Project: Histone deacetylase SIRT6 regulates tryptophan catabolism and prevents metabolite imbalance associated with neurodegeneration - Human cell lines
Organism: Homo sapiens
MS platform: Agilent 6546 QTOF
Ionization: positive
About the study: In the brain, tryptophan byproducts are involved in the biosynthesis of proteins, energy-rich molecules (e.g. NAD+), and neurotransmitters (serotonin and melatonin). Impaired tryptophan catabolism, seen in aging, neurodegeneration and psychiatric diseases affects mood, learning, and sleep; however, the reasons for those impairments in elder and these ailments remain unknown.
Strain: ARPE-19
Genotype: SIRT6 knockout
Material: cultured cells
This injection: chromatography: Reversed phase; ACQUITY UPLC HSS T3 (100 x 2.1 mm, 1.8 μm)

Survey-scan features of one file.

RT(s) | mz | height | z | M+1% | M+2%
408 | 950.088 | 5.0e4 | - | - | -
408 | 950.489 | 5.0e4 | - | - | -
408 | 837.074 | 4.9e4 | 3 | 94 | -
408 | 835.248 | 4.8e4 | 3 | 127 | -
408 | 855.096 | 4.8e4 | 3 | 91 | -
408 | 912.252 | 4.7e4 | - | - | -
408 | 733.369 | 4.7e4 | - | - | -
408 | 789.777 | 4.6e4 | - | - | -
408 | 921.238 | 4.6e4 | 3 | 143 | -
408 | 717.636 | 4.6e4 | - | - | -
408 | 717.779 | 4.6e4 | - | - | -
408 | 782.791 | 4.5e4 | - | - | -
408 | 963.276 | 4.2e4 | - | - | -
408 | 791.741 | 4.2e4 | - | - | -
408 | 834.245 | 4.1e4 | 3 | 136 | -
408 | 854.929 | 4.0e4 | 3 | 132 | -
408 | 732.941 | 4.0e4 | - | - | -
408 | 713.501 | 3.9e4 | - | - | -
408 | 950.689 | 3.9e4 | - | - | -
408 | 678.779 | 3.9e4 | - | - | -
408 | 715.354 | 3.9e4 | - | - | -
408 | 715.497 | 3.9e4 | - | - | -
408 | 834.747 | 3.8e4 | 3 | 91 | -
408 | 836.907 | 3.7e4 | 3 | 146 | -
408 | 717.923 | 3.6e4 | - | - | -
408 | 717.493 | 3.3e4 | - | - | -
408 | 825.666 | 3.2e4 | - | - | -
408 | 594.434 | 3.0e4 | - | - | -
408 | 825.809 | 3.0e4 | - | - | -
408 | 825.523 | 3.0e4 | - | - | -
408 | 782.934 | 2.8e4 | - | - | -
408 | 718.066 | 2.8e4 | - | - | -
408 | 844.415 | 1.9e4 | - | - | -
410 | 221.577 | 1.5e5 | - | - | -
410 | 700.080 | 8.8e4 | - | - | -
410 | 102.091 | 8.1e4 | - | - | -
410 | 700.223 | 8.0e4 | - | - | -
410 | 700.366 | 6.5e4 | - | - | -
410 | 699.937 | 6.5e4 | - | - | -
410 | 816.591 | 6.0e4 | 3 | 80 | -
410 | 612.821 | 4.9e4 | - | - | -
410 | 612.696 | 4.7e4 | - | - | -
410 | 700.509 | 4.3e4 | - | - | -
410 | 712.930 | 4.2e4 | - | - | -
410 | 816.425 | 3.9e4 | 3 | 142 | -
410 | 700.651 | 2.5e4 | - | - | -
411 | 794.244 | 1.4e5 | 3 | 122 | -
411 | 680.924 | 1.3e5 | - | - | -
411 | 794.745 | 1.2e5 | - | - | -
411 | 681.354 | 1.1e5 | - | - | -
411 | 953.091 | 9.5e4 | - | - | -
411 | 952.889 | 8.8e4 | - | - | -
411 | 953.292 | 8.5e4 | - | - | -
411 | 681.498 | 8.2e4 | - | - | -
411 | 754.062 | 7.9e4 | 3 | 105 | -
411 | 646.912 | 6.6e4 | - | - | -
411 | 680.780 | 6.5e4 | - | - | -
411 | 953.492 | 5.8e4 | - | - | -
411 | 596.060 | 5.5e4 | - | - | -
411 | 344.180 | 5.3e4 | - | - | -
411 | 596.185 | 5.0e4 | - | - | -
411 | 860.177 | 4.4e4 | - | - | -
411 | 859.891 | 4.2e4 | - | - | -
411 | 860.034 | 4.1e4 | - | - | -
411 | 859.748 | 3.7e4 | - | - | -
412 | 593.434 | 1.1e5 | - | - | -
412 | 646.626 | 1.0e5 | - | - | -
412 | 863.316 | 9.2e4 | - | - | -
412 | 754.228 | 9.2e4 | - | - | -
412 | 646.769 | 8.7e4 | - | - | -
412 | 679.495 | 8.1e4 | - | - | -
412 | 646.482 | 7.3e4 | - | - | -
412 | 792.576 | 7.2e4 | - | - | -
412 | 679.638 | 7.0e4 | - | - | -
412 | 679.782 | 5.9e4 | - | - | -
412 | 593.559 | 5.7e4 | 1 | 51 | -
412 | 792.744 | 5.7e4 | - | - | -
412 | 754.563 | 5.7e4 | - | - | -
412 | 527.164 | 5.7e4 | - | - | -
412 | 863.172 | 5.5e4 | - | - | -
412 | 527.275 | 5.0e4 | - | - | -
412 | 841.415 | 4.9e4 | - | - | -
412 | 841.582 | 4.8e4 | - | - | -
412 | 792.912 | 4.8e4 | - | - | -
412 | 863.029 | 4.4e4 | - | - | -
412 | 527.387 | 4.0e4 | - | - | -
412 | 950.891 | 3.2e4 | - | - | -
412 | 862.885 | 2.2e4 | - | - | -
413 | 840.089 | 3.8e4 | 3 | 80 | -
413 | 720.365 | 3.2e4 | - | - | -
413 | 839.922 | 2.8e4 | 3 | 111 | -
413 | 720.222 | 2.8e4 | - | - | -
413 | 720.077 | 2.6e4 | - | - | -
415 | 594.306 | 1.5e5 | - | - | -
415 | 742.129 | 1.4e5 | 2 | 55 | -
415 | 709.364 | 1.3e5 | - | - | -
415 | 549.176 | 1.3e5 | - | - | -
415 | 827.257 | 1.3e5 | 3 | 83 | -
415 | 709.221 | 1.2e5 | - | - | -
415 | 549.844 | 1.0e5 | - | - | -
